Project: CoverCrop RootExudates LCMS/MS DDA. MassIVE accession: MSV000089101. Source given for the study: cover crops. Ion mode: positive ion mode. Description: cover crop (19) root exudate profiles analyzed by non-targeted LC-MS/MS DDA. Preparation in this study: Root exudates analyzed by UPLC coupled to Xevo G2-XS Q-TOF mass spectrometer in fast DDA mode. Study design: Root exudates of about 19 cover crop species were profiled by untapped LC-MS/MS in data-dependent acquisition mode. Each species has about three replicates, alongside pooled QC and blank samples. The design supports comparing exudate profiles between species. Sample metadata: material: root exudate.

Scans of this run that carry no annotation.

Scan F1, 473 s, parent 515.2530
intense (over 33%): 172.139 / 497.275 / 269.154 / 476.174 / 133.108 / 305.091 / 282.190 / 305.114 / 255.085 / 208.074 / 265.104 / 405.219 / 367.252 / 410.193 / 488.301 / 378.723 / 458.078 / 332.197 / 156.105 / 86.065 / 106.064 / 195.144

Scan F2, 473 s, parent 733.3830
intense (over 33%): 733.374 / 566.271 / 622.326 / 353.174
moderate (8 to 33%): 265.111 / 676.406 / 626.078 / 329.137 / 701.968 / 583.294 / 515.338 / 297.178 / 716.326 / 282.165 / 389.200 / 668.389 / 525.243 / 676.962 / 687.293 / 555.307 / 715.276 / 460.073

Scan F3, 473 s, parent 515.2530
intense (over 33%): 358.710 / 113.106 / 476.165 / 503.158 / 123.117 / 267.091 / 324.832 / 405.768 / 457.247 / 320.127 / 171.137 / 172.138 / 306.102 / 184.134 / 469.050 / 483.215 / 475.156 / 243.066 / 421.281 / 273.207 / 285.141 / 291.131

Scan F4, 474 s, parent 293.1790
intense (over 33%): 278.195 / 157.079 / 119.093 / 166.125 / 123.118 / 123.082 / 125.066 / 107.045 / 269.279 / 250.157 / 215.146 / 161.142 / 125.096 / 154.974 / 159.118 / 225.089 / 252.234 / 117.072 / 279.210 / 235.165 / 236.146 / 85.067

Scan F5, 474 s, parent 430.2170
intense (over 33%): 296.141 / 293.140 / 206.121 / 389.195 / 389.233 / 121.104 / 219.112 / 123.083 / 223.105 / 131.064 / 430.214 / 303.153 / 111.083 / 263.114 / 389.221 / 325.094
moderate (8 to 33%): 264.077 / 125.098 / 159.053 / 181.056 / 245.093 / 260.060

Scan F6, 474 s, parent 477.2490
intense (over 33%): 477.254 / 403.216
moderate (8 to 33%): 349.280 / 241.068 / 443.243 / 333.272 / 391.288 / 390.280 / 377.141 / 149.030 / 345.982 / 389.261 / 437.227 / 273.185 / 436.133 / 275.210 / 349.267 / 433.207 / 139.072 / 191.153 / 222.133 / 105.044

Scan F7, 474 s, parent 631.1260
intense (over 33%): 219.022 / 413.248 / 439.178 / 573.371 / 614.418 / 405.267 / 207.067 / 265.108 / 417.041 / 253.117 / 563.367 / 476.096 / 392.702 / 184.140 / 554.343 / 588.312
moderate (8 to 33%): 458.355 / 484.962 / 533.255 / 151.081 / 293.229 / 295.263

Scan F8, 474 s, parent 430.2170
intense (over 33%): 430.219 / 413.226 / 325.273 / 343.223 / 389.236 / 184.076 / 147.111 / 130.066 / 257.129 / 389.185 / 359.196 / 263.141 / 235.136 / 371.198 / 351.183 / 181.054
moderate (8 to 33%): 299.154 / 121.104 / 273.114 / 395.278 / 194.190 / 260.166

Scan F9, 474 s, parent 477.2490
intense (over 33%): 477.243
moderate (8 to 33%): 317.167 / 436.227 / 239.188 / 415.262 / 418.236 / 375.254 / 112.119 / 191.114 / 244.119 / 263.125 / 437.229 / 261.147 / 409.209 / 265.107 / 375.220 / 245.061 / 389.269 / 417.116 / 437.197 / 353.101 / 389.236

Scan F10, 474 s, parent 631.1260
intense (over 33%): 631.129 / 595.191
moderate (8 to 33%): 200.166 / 572.228 / 457.091 / 239.166 / 602.313 / 512.223 / 111.050 / 201.094 / 207.063 / 226.091 / 601.809 / 580.320 / 132.077 / 235.090 / 320.972 / 611.262 / 569.297 / 407.249 / 369.156 / 365.126

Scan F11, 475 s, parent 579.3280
intense (over 33%): 311.072 / 265.115 / 571.282 / 266.122 / 526.202 / 215.130 / 548.290 / 543.271 / 535.707 / 539.204 / 562.343 / 568.239 / 459.103 / 226.119 / 210.194 / 135.083 / 491.296
moderate (8 to 33%): 214.122 / 366.174 / 245.166 / 418.256 / 519.282

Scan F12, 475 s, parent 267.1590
intense (over 33%): 121.103 / 109.103 / 161.105 / 252.106 / 160.114 / 253.184 / 189.045 / 119.083 / 125.095 / 109.065 / 124.080 / 135.116 / 197.106 / 133.100 / 252.077 / 103.017 / 143.124 / 189.102 / 107.085 / 107.093 / 153.055 / 91.056

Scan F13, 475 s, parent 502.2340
intense (over 33%): 265.121 / 379.135 / 459.270 / 348.224 / 439.151 / 249.182 / 392.225 / 458.273 / 485.295 / 89.062 / 265.108 / 139.056 / 438.266 / 443.220 / 375.220 / 463.164 / 136.090 / 149.031 / 465.288 / 145.013 / 122.067 / 123.116

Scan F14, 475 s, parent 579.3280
intense (over 33%): 268.178 / 561.328 / 425.724 / 149.077 / 135.128 / 427.024 / 200.147 / 265.103 / 469.108 / 253.734 / 300.172 / 135.069 / 410.109 / 497.186
moderate (8 to 33%): 475.125 / 521.235 / 551.361 / 130.049 / 480.215 / 485.319 / 559.355 / 192.993

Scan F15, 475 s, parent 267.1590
intense (over 33%): 210.135 / 109.076 / 159.066 / 255.056 / 95.086 / 161.926 / 189.126 / 217.189 / 253.195 / 110.062 / 153.099 / 179.096 / 226.082 / 185.120 / 105.070 / 166.131 / 80.013 / 160.120 / 119.083 / 148.124 / 240.142 / 137.101

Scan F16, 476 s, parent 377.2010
intense (over 33%): 319.186 / 317.216
moderate (8 to 33%): 199.153 / 193.088 / 123.091 / 293.177 / 289.215 / 181.116 / 208.106 / 175.024 / 272.056 / 295.130 / 161.096 / 281.210 / 258.163 / 320.191 / 261.155 / 179.072 / 317.228 / 336.222 / 346.206 / 234.194

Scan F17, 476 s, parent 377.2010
intense (over 33%): 319.187 / 336.230
moderate (8 to 33%): 377.195 / 237.107 / 359.239 / 276.175 / 320.199 / 360.225 / 247.173 / 213.129 / 111.094 / 233.126 / 280.214 / 317.206 / 336.196 / 157.105 / 296.180 / 263.178 / 129.075 / 319.209 / 187.974 / 316.123

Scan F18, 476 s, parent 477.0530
intense (over 33%): 189.016 / 160.073 / 395.100
moderate (8 to 33%): 459.266 / 179.127 / 319.064 / 284.058 / 321.132 / 160.081 / 315.167 / 193.029 / 117.068 / 317.019 / 437.264 / 361.206 / 205.097 / 207.062 / 152.020 / 152.012 / 335.210 / 426.777 / 220.136

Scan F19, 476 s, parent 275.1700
intense (over 33%): 105.069 / 119.087 / 105.076 / 93.072 / 133.099 / 91.056 / 147.120 / 133.108 / 159.126 / 109.101
moderate (8 to 33%): 120.082 / 173.142 / 155.091 / 149.105 / 177.131 / 132.093 / 133.071 / 117.068 / 215.143 / 121.104 / 228.102 / 175.109

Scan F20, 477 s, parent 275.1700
intense (over 33%): 105.069 / 105.076 / 159.125 / 133.104 / 147.122 / 246.131 / 134.094 / 173.131 / 119.087 / 160.111 / 191.030 / 247.136 / 109.033 / 118.076
moderate (8 to 33%): 261.150 / 107.088 / 234.130 / 147.112 / 173.786 / 93.073 / 127.067 / 147.093

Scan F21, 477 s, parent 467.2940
intense (over 33%): 101.060
moderate (8 to 33%): 467.296 / 128.076 / 112.112 / 185.051 / 449.232 / 423.155
faint (up to 8%): 117.100 / 181.093 / 356.060 / 283.133 / 123.084 / 289.181 / 105.034 / 119.090 / 277.151 / 273.209 / 427.266 / 449.321 / 245.129 / 369.228 / 210.115

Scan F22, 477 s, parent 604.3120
intense (over 33%): 604.314 / 175.094 / 251.084 / 171.095 / 229.049 / 231.060 / 439.129 / 524.291 / 391.252 / 424.274 / 563.143 / 557.078 / 363.248 / 587.311 / 470.755 / 151.004 / 419.257 / 265.117 / 373.218 / 133.071 / 388.165 / 414.114

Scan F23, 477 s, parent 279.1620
intense (over 33%): 201.046
moderate (8 to 33%): 202.050

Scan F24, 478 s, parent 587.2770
intense (over 33%): 587.269 / 59.055 / 495.606 / 149.063 / 527.210 / 569.364 / 489.304 / 368.126 / 243.135 / 427.129 / 247.047
moderate (8 to 33%): 570.188 / 166.094 / 265.108 / 337.249 / 151.080 / 225.134 / 370.786 / 546.989 / 363.105 / 207.060 / 389.194

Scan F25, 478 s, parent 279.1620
intense (over 33%): 201.047
moderate (8 to 33%): 202.052
faint (up to 8%): 173.053

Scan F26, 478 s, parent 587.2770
intense (over 33%): 440.267 / 558.285 / 352.156 / 439.233 / 297.047 / 453.160 / 207.066 / 431.228 / 214.079 / 518.277 / 579.779 / 559.287 / 391.151 / 548.311
moderate (8 to 33%): 402.126 / 295.165 / 233.050 / 541.276 / 203.111 / 298.034 / 108.057 / 341.084

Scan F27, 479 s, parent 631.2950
intense (over 33%): 631.300
moderate (8 to 33%): 385.981 / 140.074 / 571.262 / 301.183 / 592.051 / 369.268 / 421.249 / 209.060 / 453.238 / 348.122 / 508.305 / 518.346 / 565.318 / 390.132 / 592.329
faint (up to 8%): 409.169 / 501.179 / 303.242 / 292.034 / 359.122 / 208.010

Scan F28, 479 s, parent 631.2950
intense (over 33%): 631.298
moderate (8 to 33%): 622.830 / 208.067 / 251.108 / 265.108 / 189.064 / 241.238 / 193.059 / 564.381 / 617.107 / 408.259 / 444.711 / 463.247 / 319.827 / 130.032 / 215.052 / 563.384
faint (up to 8%): 608.372 / 305.092 / 180.082 / 549.253 / 613.175

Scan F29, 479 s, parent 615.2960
intense (over 33%): 247.059 / 391.247
moderate (8 to 33%): 391.234 / 392.250 / 248.063
faint (up to 8%): 557.290 / 265.102 / 383.203

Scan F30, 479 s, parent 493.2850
intense (over 33%): 341.025 / 358.292 / 412.089 / 149.021 / 170.028 / 265.103 / 297.949 / 475.301 / 377.223 / 229.160 / 352.993 / 224.129 / 281.126 / 309.265 / 265.111 / 207.059 / 207.082 / 133.092 / 251.099 / 194.164 / 283.125 / 449.087

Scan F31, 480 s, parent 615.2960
intense (over 33%): 247.058 / 391.255
moderate (8 to 33%): 391.240 / 248.063
faint (up to 8%): 149.026 / 519.178 / 392.252 / 392.240 / 597.498

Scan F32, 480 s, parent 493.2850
intense (over 33%): 409.189 / 414.314 / 122.068 / 366.787 / 453.198 / 475.302 / 436.170 / 160.072 / 255.145 / 266.081 / 373.169 / 412.217 / 431.306 / 283.116 / 163.158 / 329.176 / 80.046 / 386.112 / 411.037 / 411.158 / 310.291 / 316.144

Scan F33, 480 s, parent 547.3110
intense (over 33%): 99.048 / 207.066 / 127.102 / 448.318 / 443.248 / 283.086 / 324.275 / 373.054 / 157.055 / 222.032 / 253.170 / 345.118 / 187.130 / 221.196 / 319.128 / 275.075 / 302.113 / 349.163 / 421.209 / 543.698 / 449.101 / 133.101

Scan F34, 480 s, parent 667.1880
intense (over 33%): 667.196
moderate (8 to 33%): 265.109 / 471.160 / 509.148 / 446.093 / 493.290 / 526.295 / 232.112 / 247.217 / 384.195 / 567.991 / 145.010 / 105.078
faint (up to 8%): 608.055 / 613.419 / 633.085 / 215.097 / 297.043 / 623.188 / 398.209 / 417.151 / 455.460

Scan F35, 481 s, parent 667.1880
intense (over 33%): 667.198
moderate (8 to 33%): 207.065 / 265.103 / 490.121 / 330.710 / 207.078 / 401.255
faint (up to 8%): 426.410 / 156.079 / 387.236 / 273.071 / 471.163 / 647.336 / 413.123 / 238.158 / 147.123 / 506.325 / 128.053 / 163.118 / 394.228 / 178.161 / 433.249

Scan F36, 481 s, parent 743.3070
intense (over 33%): 743.298
moderate (8 to 33%): 692.015 / 704.861 / 362.158 / 350.187 / 700.876 / 412.277 / 496.725
faint (up to 8%): 550.215 / 401.214 / 485.146 / 297.051 / 488.589 / 694.285 / 257.062 / 187.105 / 265.146 / 662.195 / 641.701 / 278.109 / 413.016 / 726.389

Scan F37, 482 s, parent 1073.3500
intense (over 33%): 1015.461 / 937.105 / 869.341 / 727.285 / 729.320 / 911.795 / 668.319 / 465.142 / 896.297 / 816.536 / 1022.826 / 1056.576 / 759.271 / 244.134 / 656.940 / 959.743 / 995.154 / 949.542 / 1069.160

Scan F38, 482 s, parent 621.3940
intense (over 33%): 160.079 / 379.210 / 461.150 / 351.668 / 451.269 / 529.284 / 251.164 / 133.095 / 341.103 / 541.724 / 397.303 / 581.130 / 603.372 / 208.067 / 375.141 / 582.805 / 419.176 / 474.184 / 174.048 / 332.020 / 404.226 / 545.285

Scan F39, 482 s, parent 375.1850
intense (over 33%): 317.171 / 189.058 / 83.086 / 334.170 / 276.095 / 248.153 / 154.066 / 261.158 / 205.107 / 238.117 / 251.130 / 205.121 / 247.198 / 250.883 / 237.119 / 243.145 / 191.162 / 237.104 / 267.141 / 335.218 / 162.125 / 133.104

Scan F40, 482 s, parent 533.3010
intense (over 33%): 533.305
moderate (8 to 33%): 339.171 / 401.327 / 204.081 / 317.175 / 466.281
faint (up to 8%): 265.145 / 394.266 / 458.748 / 459.266 / 209.040 / 444.280 / 160.076 / 495.309 / 515.298 / 185.055 / 87.050 / 249.129 / 333.213 / 472.360 / 370.215 / 321.762

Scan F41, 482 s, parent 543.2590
intense (over 33%): 207.068 / 403.208 / 526.292 / 503.298 / 521.795 / 534.275 / 450.162 / 427.236 / 478.164 / 329.120 / 174.131 / 432.449 / 266.115 / 305.097 / 411.203 / 331.176 / 345.188 / 349.075 / 125.092 / 265.119 / 533.756 / 221.106

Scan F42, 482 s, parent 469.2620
intense (over 33%): 425.209 / 411.199 / 99.049 / 343.092 / 123.081 / 305.122 / 351.142 / 163.015 / 388.251 / 389.221 / 213.081 / 429.197 / 149.095 / 193.052 / 113.059 / 375.142 / 164.068 / 187.149 / 278.088 / 240.236 / 109.102 / 135.116

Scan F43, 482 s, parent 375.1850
intense (over 33%): 177.127 / 358.195 / 335.218 / 317.170 / 247.200 / 335.205 / 315.195 / 317.184 / 204.981 / 317.229 / 179.073 / 205.129 / 121.108 / 141.072 / 249.155 / 196.140
moderate (8 to 33%): 293.155 / 133.013 / 248.154 / 271.114 / 130.069 / 151.114

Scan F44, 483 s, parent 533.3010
intense (over 33%): 237.160 / 307.219 / 318.755 / 417.222 / 239.112 / 223.088 / 515.279 / 309.117 / 476.303 / 159.087 / 154.076 / 254.121 / 297.111 / 346.816 / 93.035 / 235.157 / 346.175 / 242.125 / 516.301 / 471.277 / 317.146 / 342.679

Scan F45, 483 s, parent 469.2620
intense (over 33%): 207.079 / 171.010 / 411.194 / 429.190 / 357.204 / 395.261 / 119.074
moderate (8 to 33%): 207.064 / 281.127 / 339.175 / 364.994 / 410.192 / 442.224 / 240.144 / 364.182 / 120.994 / 149.131 / 275.192 / 332.188 / 387.043 / 412.181 / 107.050

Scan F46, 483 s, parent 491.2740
intense (over 33%): 491.269 / 99.050
moderate (8 to 33%): 363.205 / 370.205 / 315.205 / 410.351 / 191.183 / 241.151 / 434.249 / 221.153 / 378.010 / 419.250 / 181.086 / 359.205 / 164.155 / 374.099 / 448.265 / 253.148 / 344.090 / 450.238 / 185.018 / 204.176

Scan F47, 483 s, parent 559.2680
intense (over 33%): 393.264
moderate (8 to 33%): 393.280 / 243.140 / 541.286 / 277.152 / 536.298 / 394.261 / 229.043 / 265.110 / 412.171 / 516.337 / 541.226 / 332.087 / 370.402 / 493.659 / 481.297 / 143.092 / 350.174 / 501.220
faint (up to 8%): 359.227 / 389.213 / 499.323

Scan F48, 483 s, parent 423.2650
intense (over 33%): 392.162 / 360.157 / 423.269 / 257.123 / 265.143 / 307.227 / 383.185
moderate (8 to 33%): 151.114 / 142.950 / 377.180 / 251.117 / 359.266 / 407.124 / 363.390 / 183.031 / 369.151 / 149.035 / 173.946 / 194.101 / 212.990 / 234.150 / 307.970

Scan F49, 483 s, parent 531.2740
intense (over 33%): 420.723 / 489.790 / 324.175 / 497.246 / 356.171 / 404.140 / 352.193 / 458.336 / 486.204 / 491.169 / 351.194 / 113.025 / 323.084 / 182.063 / 427.666 / 133.090 / 361.274 / 257.947 / 451.067 / 526.161 / 237.149 / 494.758

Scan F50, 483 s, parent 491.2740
intense (over 33%): 433.259 / 455.249 / 461.282 / 174.100 / 451.272 / 434.297 / 326.178 / 432.213 / 349.148 / 121.112 / 431.186 / 331.183 / 177.081 / 222.027 / 203.099 / 451.257 / 474.291 / 212.104
moderate (8 to 33%): 255.211 / 361.275 / 365.065 / 397.325

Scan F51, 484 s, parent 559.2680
intense (over 33%): 393.265 / 229.051
moderate (8 to 33%): 394.264 / 207.068 / 351.213 / 174.147 / 206.049 / 487.197 / 541.269 / 472.091
faint (up to 8%): 136.042 / 241.094 / 117.086 / 221.145 / 505.253 / 523.182 / 265.104 / 325.159 / 461.194 / 359.256 / 490.159 / 271.177

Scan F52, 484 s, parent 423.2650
intense (over 33%): 278.170 / 121.099 / 226.045 / 377.180 / 139.069 / 195.988 / 195.142 / 214.142 / 193.199 / 223.090 / 334.167 / 79.056 / 239.103 / 387.210 / 225.137 / 123.087 / 393.186 / 151.051 / 366.146 / 125.103 / 233.117 / 257.226

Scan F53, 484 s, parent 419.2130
intense (over 33%): 361.201 / 250.097 / 171.026 / 163.060 / 233.121 / 177.125 / 179.146 / 376.208 / 292.103 / 295.226 / 123.078 / 290.149 / 401.186 / 402.115 / 402.223 / 168.076 / 207.062 / 331.197 / 401.258 / 329.130 / 209.119 / 224.137

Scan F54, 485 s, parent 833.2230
intense (over 33%): 833.226
faint (up to 8%): 762.938 / 677.443 / 655.655 / 529.234 / 541.559 / 641.234 / 773.357 / 677.359 / 689.797 / 229.043 / 745.760 / 805.281 / 229.064 / 336.220 / 787.402 / 812.861 / 824.979 / 775.176 / 787.271 / 421.109 / 422.112

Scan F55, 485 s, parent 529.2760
intense (over 33%): 211.132 / 246.115 / 265.113 / 427.253 / 483.114 / 467.289 / 314.133 / 466.185 / 332.225 / 311.117 / 213.079 / 221.131 / 413.033 / 267.020 / 298.211 / 317.180 / 426.118 / 485.313 / 379.185 / 512.284 / 284.043 / 443.987

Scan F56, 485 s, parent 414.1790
intense (over 33%): 397.229 / 371.163 / 123.086 / 374.245 / 285.194 / 177.132 / 287.054 / 243.208 / 167.080 / 117.055 / 223.098 / 239.840 / 332.197 / 150.025 / 297.065 / 331.848
moderate (8 to 33%): 261.144 / 219.085 / 102.094 / 155.086 / 207.107 / 219.173

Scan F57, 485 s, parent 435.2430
intense (over 33%): 435.238 / 375.208
moderate (8 to 33%): 239.130 / 417.266 / 354.161 / 199.152 / 320.092 / 130.070 / 179.119 / 293.189 / 180.031 / 193.126 / 173.138 / 353.269 / 343.274 / 207.138 / 300.103 / 351.227 / 151.111 / 307.158 / 394.218 / 97.029

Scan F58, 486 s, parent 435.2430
intense (over 33%): 236.137 / 435.245
moderate (8 to 33%): 313.170 / 245.163 / 390.275 / 195.111 / 400.283 / 172.078 / 237.139 / 316.245 / 349.172 / 149.107 / 249.111 / 55.056 / 250.175 / 391.249 / 379.212 / 417.281 / 336.147 / 172.926 / 159.115 / 333.189

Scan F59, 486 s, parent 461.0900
intense (over 33%): 333.204
moderate (8 to 33%): 334.207 / 317.239 / 172.134
faint (up to 8%): 444.132 / 149.027 / 443.278 / 107.052 / 406.263 / 453.245 / 175.016 / 397.263 / 307.181 / 443.247 / 112.991 / 373.234 / 401.257 / 265.114 / 207.061 / 211.100 / 277.147 / 95.078

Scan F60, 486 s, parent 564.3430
intense (over 33%): 474.255 / 325.065 / 405.681 / 341.268 / 279.138 / 419.256 / 435.343 / 266.925 / 442.812 / 523.293 / 417.146 / 196.066 / 523.263 / 436.314 / 439.286 / 528.290 / 133.091 / 265.122 / 447.229 / 546.325 / 555.285 / 241.107
